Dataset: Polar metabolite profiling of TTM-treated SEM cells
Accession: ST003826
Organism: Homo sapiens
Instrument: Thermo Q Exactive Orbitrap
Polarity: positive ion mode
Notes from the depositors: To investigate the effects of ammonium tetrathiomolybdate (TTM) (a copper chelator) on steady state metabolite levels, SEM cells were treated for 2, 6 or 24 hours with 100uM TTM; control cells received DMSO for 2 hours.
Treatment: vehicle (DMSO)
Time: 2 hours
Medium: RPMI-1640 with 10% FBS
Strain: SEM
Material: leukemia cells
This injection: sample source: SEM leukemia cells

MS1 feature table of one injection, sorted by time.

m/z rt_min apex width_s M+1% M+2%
308.280 4.45 8.4e4 21 - -
194.082 4.45 8.3e4 8 - -
158.082 4.47 4.0e5 28 - -
201.078 4.47 3.6e5 18 - -
201.095 4.47 3.0e5 20 - -
185.045 4.47 1.3e5 25 - -
170.118 4.47 1.1e5 26 - -
185.165 4.47 1.0e5 15 - -
891.896 4.47 8.8e4 13 - -
108.081 4.49 9.0e4 9 - -
226.088 4.51 1.0e5 9 - -
186.088 4.53 8.4e5 18 - -
136.064 4.53 2.9e5 15 - -
380.966 4.53 1.9e5 53 - -
870.949 4.53 1.8e5 56 - -
398.978 4.53 1.2e5 15 - -
293.196 4.53 1.0e5 28 - -
212.091 4.53 9.2e4 7 - -
813.687 4.53 8.7e4 24 - -
306.119 4.55 1.1e5 9 - -
224.104 4.55 8.5e4 8 - -
221.093 4.57 7.3e5 32 - -
233.093 4.57 2.9e5 21 - -
199.117 4.57 1.1e5 20 - -
380.339 4.57 1.0e5 14 - -
570.460 4.57 1.0e5 9 - -
830.909 4.57 9.8e4 5 - -
193.144 4.57 8.3e4 14 - -
182.045 4.59 3.8e5 48 - -
418.010 4.59 2.5e5 57 - -
246.117 4.59 2.3e5 77 - -
331.003 4.59 1.1e5 26 - -
175.117 4.59 1.1e5 10 - -
216.099 4.59 9.9e4 13 - -
310.129 4.61 1.6e5 21 - -
111.081 4.63 5.1e5 36 - -
114.075 4.63 2.6e5 18 - -
417.998 4.63 2.2e5 49 - -
158.090 4.63 1.6e5 22 - -
84.045 4.63 9.9e4 10 - -
110.060 4.63 8.9e4 10 - -
84.064 4.63 8.8e4 24 - -
140.080 4.65 1.4e5 33 - -
351.011 4.65 1.1e5 23 - -
148.061 4.65 1.0e5 17 - -
155.107 4.65 9.9e4 8 - -
250.053 4.65 8.5e4 7 - -
128.102 4.67 6.0e5 34 - -
152.108 4.67 1.9e5 20 - -
206.045 4.67 1.5e5 34 - -
200.104 4.67 1.0e5 20 - -
101.071 4.68 1.0e5 33 - -
89.997 4.70 7.7e5 57 - -
124.088 4.70 3.7e5 13 - -
90.109 4.70 2.2e5 60 - -
103.501 4.70 1.9e5 60 - -
90.218 4.70 1.1e5 52 - -
202.085 4.72 4.2e5 46 - -
398.012 4.74 1.0e5 20 - -
413.970 4.76 4.0e5 56 - -
201.078 4.76 3.9e5 31 - -
152.082 4.76 2.8e5 33 - -
396.981 4.76 2.3e5 51 - -
379.973 4.78 3.0e5 39 - -
205.087 4.78 1.2e5 38 - -
224.092 4.80 1.2e5 36 - -
683.024 4.80 1.0e5 14 - -
414.044 4.82 3.1e5 40 - -
383.219 4.82 1.1e5 12 - -
121.069 4.82 1.0e5 9 - -
191.103 4.82 8.6e4 8 - -
201.101 4.84 1.7e5 13 - -
203.092 4.86 4.7e5 44 - -
201.078 4.86 4.0e5 30 - -
413.962 4.88 2.2e5 47 - -
537.168 4.88 1.0e5 8 - -
190.098 4.88 9.5e4 7 - -
89.996 4.90 5.7e5 57 - -
413.954 4.90 1.7e5 32 - -
309.128 4.90 1.6e5 13 - -
90.107 4.90 1.5e5 74 - -
215.140 4.90 1.4e5 34 - -
315.119 4.91 2.5e5 23 - -
208.061 4.91 1.6e5 9 - -
288.072 4.91 1.4e5 18 - -
155.107 4.91 1.2e5 14 - -
335.007 4.91 1.2e5 10 - -
229.091 4.91 1.0e5 25 - -
302.088 4.93 8.2e5 16 11 -
199.072 4.93 6.3e5 15 - -
172.097 4.93 5.7e5 15 - -
240.087 4.93 5.3e5 30 - -
195.077 4.93 3.6e5 64 - -
290.088 4.93 3.0e5 10 - -
331.114 4.93 2.7e5 10 - -
403.007 4.93 1.7e5 15 - -
265.083 4.93 1.6e5 24 - -
398.066 4.93 1.4e5 9 - -
177.067 4.93 1.3e5 25 - -
254.103 4.93 1.3e5 11 - -
